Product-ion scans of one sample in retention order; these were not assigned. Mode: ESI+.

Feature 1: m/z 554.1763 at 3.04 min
(207.0322,7.2%)
(223.0633,26.3%)
(266.9995,16.1%)
(281.0512,21.1%)
(285.0096,4.5%)
(297.0818,6.4%)
(355.0700,71.4%)
(371.1017,100.0%)
(519.1395,4.7%)
(537.1469,9.5%)
(554.1767,21.5%)

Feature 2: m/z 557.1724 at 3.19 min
(223.0645,16.0%)
(224.0612,20.6%)
(225.0628,29.4%)
(267.9987,15.0%)
(269.0017,15.5%)
(282.0493,15.8%)
(283.0490,19.7%)
(356.0710,36.5%)
(357.0662,51.5%)
(358.0662,57.4%)
(371.1036,26.5%)
(372.1025,41.7%)
(373.1005,57.1%)
(374.1008,100.0%)
(374.9272,15.8%)
(496.9645,15.9%)
(540.1530,27.8%)
(557.1721,59.5%)

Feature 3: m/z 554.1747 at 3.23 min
(207.0312,6.1%)
(223.0631,25.1%)
(266.9981,15.4%)
(281.0508,18.9%)
(297.0832,5.2%)
(355.0693,68.0%)
(371.1005,100.0%)
(519.1381,4.8%)
(537.1479,8.6%)
(554.1785,21.1%)

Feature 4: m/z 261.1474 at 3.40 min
(98.9757,100.0%)
(99.9819,26.6%)
(101.9526,11.7%)
(116.9829,11.2%)
(116.9871,5.0%)
(140.0018,23.9%)
(141.0065,8.2%)
(158.9960,32.1%)
(159.0295,36.4%)
(159.9952,24.1%)
(160.0346,23.4%)
(177.0393,12.3%)
(178.0110,12.3%)
(178.0449,6.2%)
(198.9839,13.0%)
(201.0244,10.6%)
(201.0938,6.6%)
(261.1489,26.1%)

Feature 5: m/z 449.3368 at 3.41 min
(59.0631,74.7%)
(196.9525,10.0%)
(222.8857,6.4%)
(238.9451,8.3%)
(238.9695,24.9%)
(240.9820,6.7%)
(256.9642,10.9%)
(274.9785,9.5%)
(282.9365,6.0%)
(283.0181,14.4%)
(326.9986,7.8%)
(328.9411,7.8%)
(342.9649,9.9%)
(344.9422,8.0%)
(388.9699,19.7%)
(389.0158,8.5%)
(407.3383,5.8%)
(449.3386,100.0%)

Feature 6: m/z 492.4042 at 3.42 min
(102.1286,95.6%)
(251.0458,22.5%)
(307.1082,31.2%)
(325.2098,12.3%)
(362.0142,4.9%)
(363.1703,95.8%)
(369.0231,7.9%)
(397.0894,5.1%)
(411.0965,7.9%)
(419.2343,64.8%)
(457.1915,7.7%)
(475.2951,100.0%)
(492.3980,33.8%)

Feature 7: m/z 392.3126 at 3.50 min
(149.0232,100.0%)
(150.0264,56.1%)
(167.0337,12.8%)
(168.0368,8.6%)
(279.1588,5.6%)
(280.1630,9.4%)

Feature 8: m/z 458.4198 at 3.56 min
(71.0862,4.3%)
(88.1145,73.5%)
(173.0394,18.8%)
(187.9215,9.2%)
(205.9691,7.2%)
(286.1772,8.5%)
(293.9069,8.7%)
(336.9610,6.2%)
(397.2802,13.4%)
(397.9851,10.1%)
(398.2990,84.0%)
(416.3012,30.9%)
(423.3484,13.9%)
(441.2970,10.6%)
(441.3251,24.8%)
(458.4171,100.0%)

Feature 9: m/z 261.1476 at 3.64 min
(98.9763,100.0%)
(99.9790,22.7%)
(140.0022,24.1%)
(141.0021,11.4%)
(158.9952,28.7%)
(159.0117,4.5%)
(159.0344,9.8%)
(159.9994,15.9%)
(160.0390,10.6%)

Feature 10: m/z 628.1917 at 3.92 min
(207.0296,5.9%)
(223.0625,25.7%)
(225.0423,4.3%)
(267.0000,15.6%)
(281.0505,18.3%)
(285.0082,6.5%)
(297.0814,8.0%)
(299.0610,4.5%)
(341.0172,17.8%)
(355.0700,95.6%)
(359.0348,4.1%)
(371.1002,100.0%)
(429.0887,15.6%)
(445.1191,28.9%)
(593.1586,6.3%)
(611.1608,5.6%)
(628.1927,60.2%)

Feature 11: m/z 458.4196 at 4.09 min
(88.1131,58.5%)
(155.0327,9.3%)
(173.0414,11.4%)
(174.0455,4.2%)
(286.1677,12.0%)
(397.2884,6.3%)
(398.2949,100.0%)
(416.3056,16.9%)
(441.3231,6.6%)
(458.4217,37.2%)

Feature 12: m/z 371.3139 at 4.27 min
(59.0631,27.7%)
(73.0462,7.1%)
(83.0520,7.6%)
(129.0553,18.9%)
(166.9482,23.3%)
(266.9915,18.1%)
(268.9782,100.0%)
(298.9907,7.2%)
(354.2219,15.6%)
(355.0681,36.6%)

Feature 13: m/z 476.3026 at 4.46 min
(89.0616,4.8%)
(133.0859,14.7%)
(177.1118,3.4%)
(239.9945,5.9%)
(252.0414,4.0%)
(291.9008,8.7%)
(363.1647,14.6%)
(371.9141,12.3%)
(415.9507,15.6%)
(417.1547,10.4%)
(419.2269,5.2%)
(459.2654,8.2%)
(459.2873,79.1%)
(459.3083,10.9%)
(476.3000,100.0%)

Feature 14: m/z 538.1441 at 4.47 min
(207.0317,29.5%)
(223.0643,100.0%)
(225.0434,20.6%)
(281.0509,68.8%)
(297.0702,5.3%)
(299.0632,36.8%)
(503.0981,10.4%)
(521.1172,32.7%)
(538.1439,30.5%)

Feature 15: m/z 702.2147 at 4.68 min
(223.0632,13.0%)
(266.9974,9.0%)
(281.0514,14.7%)
(297.0822,7.1%)
(299.0595,3.4%)
(341.0161,23.1%)
(355.0690,65.0%)
(359.0289,3.5%)
(371.0998,56.7%)
(429.0843,41.5%)
(445.1193,35.0%)
(667.1675,12.2%)
(702.2103,100.0%)

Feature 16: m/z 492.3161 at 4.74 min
(102.1281,100.0%)
(251.0462,8.8%)
(307.1082,10.9%)
(363.1709,22.4%)
(419.2342,15.2%)
(475.2965,28.5%)
(492.3214,7.9%)

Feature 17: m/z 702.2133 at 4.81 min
(207.0320,4.1%)
(223.0637,23.5%)
(266.9995,14.6%)
(281.0516,26.2%)
(285.0103,5.4%)
(297.0832,16.5%)
(299.0615,5.7%)
(315.0927,4.4%)
(341.0187,39.2%)
(355.0710,100.0%)
(359.0271,9.2%)
(371.1024,91.0%)
(429.0895,66.4%)
(445.1208,61.8%)
(519.1391,5.8%)
(667.1745,20.9%)
(702.2137,97.6%)

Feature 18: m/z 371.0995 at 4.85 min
(59.0660,7.8%)
(73.0471,11.6%)
(101.0619,6.8%)
(111.0415,14.3%)
(129.0576,23.2%)
(197.9338,19.1%)
(204.9819,19.5%)
(206.9179,14.7%)
(267.0028,100.0%)
(268.2942,16.7%)
(268.9809,72.5%)
(326.9164,18.4%)
(354.2087,6.4%)
(354.3747,12.8%)
(355.0685,38.4%)

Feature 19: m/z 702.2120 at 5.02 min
(207.0321,2.7%)
(223.0632,14.8%)
(266.9995,9.1%)
(281.0503,17.5%)
(285.0108,3.0%)
(297.0822,9.9%)
(299.0616,3.7%)
(315.0927,3.4%)
(341.0182,26.9%)
(355.0702,66.7%)
(359.0295,5.8%)
(371.1008,62.0%)
(429.0885,43.4%)
(445.1199,44.1%)
(519.1387,4.0%)
(667.1769,13.8%)
(702.2129,100.0%)

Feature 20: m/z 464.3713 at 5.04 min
(74.0979,47.9%)
(117.0723,13.7%)
(149.0447,14.9%)
(165.0399,10.7%)
(181.0197,15.1%)
(207.0280,12.6%)
(326.9916,8.8%)
(341.0254,10.8%)
(343.0220,25.3%)
(360.0026,13.0%)
(429.0873,16.2%)
(429.3650,12.1%)
(431.0920,19.3%)
(435.3315,8.2%)
(447.1147,14.5%)
(447.1339,8.3%)
(447.3457,18.6%)
(464.3741,100.0%)

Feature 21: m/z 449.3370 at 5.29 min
(59.0628,76.8%)
(238.9493,11.3%)
(449.3354,100.0%)

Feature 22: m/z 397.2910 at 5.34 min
(71.0844,11.1%)
(149.0227,100.0%)
(150.0243,44.2%)
(155.0335,61.2%)
(173.0408,17.2%)
(186.9302,17.9%)
(216.9471,24.1%)
(256.9623,63.0%)
(274.9677,21.7%)
(285.1646,16.6%)
(285.1787,11.1%)
(288.9268,5.6%)
(292.9167,22.4%)
(338.9599,18.1%)
(380.2122,95.9%)

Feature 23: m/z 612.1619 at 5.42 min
(207.0315,11.5%)
(223.0627,34.1%)
(225.0432,5.6%)
(267.0010,6.3%)
(281.0513,95.4%)
(297.0831,64.6%)
(299.0610,27.2%)
(355.0699,100.0%)
(371.1054,5.1%)
(373.0828,10.2%)
(595.1377,32.4%)
(612.1631,97.6%)

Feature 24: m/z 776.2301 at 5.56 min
(223.0629,11.3%)
(266.9991,8.2%)
(281.0510,25.5%)
(297.0826,11.4%)
(299.0617,6.8%)
(341.0180,23.4%)
(355.0705,67.5%)
(359.0282,5.2%)
(371.1019,71.0%)
(389.1116,4.7%)
(415.0370,5.1%)
(429.0886,38.0%)
(445.1201,39.7%)
(503.1076,26.8%)
(519.1376,10.1%)
(741.1956,28.8%)
(776.2313,100.0%)

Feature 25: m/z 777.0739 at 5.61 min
(223.0637,19.6%)
(266.9992,17.1%)
(281.0507,44.8%)
(282.0514,22.5%)
(297.0825,18.4%)
(341.0173,36.6%)
(342.0173,29.2%)
(355.0695,100.0%)
(356.0698,93.5%)
(371.1012,96.0%)
(372.1022,86.3%)
(429.0878,41.5%)
(430.0877,57.9%)
(445.1202,46.5%)
(446.1204,61.4%)
(503.1056,24.4%)
(504.1083,42.5%)
(742.1906,70.5%)

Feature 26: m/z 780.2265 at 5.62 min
(355.0681,5.7%)
(356.0681,6.2%)
(357.0680,15.8%)
(358.0684,5.7%)
(359.0641,4.6%)
(371.1026,6.6%)
(372.0984,6.7%)
(373.0990,14.2%)
(374.0995,6.4%)
(375.0979,5.8%)
(431.0861,6.8%)
(447.1190,9.0%)
(448.1194,5.5%)
(449.1158,4.8%)
(505.1029,5.1%)
(507.1037,5.1%)
(745.1897,14.6%)
(780.2263,100.0%)

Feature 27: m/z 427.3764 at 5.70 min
(121.0944,9.7%)
(185.1144,100.0%)
(203.1252,6.3%)
(257.0064,14.1%)
(315.2587,62.3%)
(427.3702,54.4%)

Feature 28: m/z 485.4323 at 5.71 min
(59.0629,44.8%)
(172.9806,71.5%)
(190.9931,27.1%)
(214.9912,62.5%)
(232.9944,30.8%)
(258.9759,20.7%)
(260.9629,14.5%)
(276.9876,14.9%)
(318.9695,20.0%)
(320.9714,20.1%)
(321.0199,37.2%)
(338.9771,16.5%)
(364.9632,21.4%)
(365.0023,26.8%)
(381.0251,35.0%)
(383.0184,26.3%)
(425.0404,37.0%)
(485.4293,100.0%)

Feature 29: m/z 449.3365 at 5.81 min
(59.0623,100.0%)
(196.9604,6.8%)
(256.9578,13.6%)
(274.9667,8.1%)
(282.9396,6.8%)
(285.0731,6.2%)
(388.9362,12.0%)
(449.3376,72.2%)

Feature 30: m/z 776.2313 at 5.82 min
(223.0619,5.2%)
(266.9999,3.5%)
(281.0501,14.5%)
(285.0133,2.1%)
(297.0826,5.8%)
(299.0597,2.2%)
(341.0201,8.7%)
(355.0703,38.6%)
(359.0390,2.3%)
(371.1013,37.6%)
(389.1126,2.0%)
(415.0410,3.4%)
(429.0860,15.1%)
(445.1183,16.3%)
(503.1043,11.8%)
(519.1332,2.1%)
(741.1965,12.5%)
(776.2287,100.0%)

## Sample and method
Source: Homo sapiens
Study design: Plasma lipidomics of patients with metabolic syndrome across several clinic visits, compared with control subjects. Pooled plasma, experiment pools and lipid standards serve as quality controls.
This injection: material: lipid standards; run type: standard
Title: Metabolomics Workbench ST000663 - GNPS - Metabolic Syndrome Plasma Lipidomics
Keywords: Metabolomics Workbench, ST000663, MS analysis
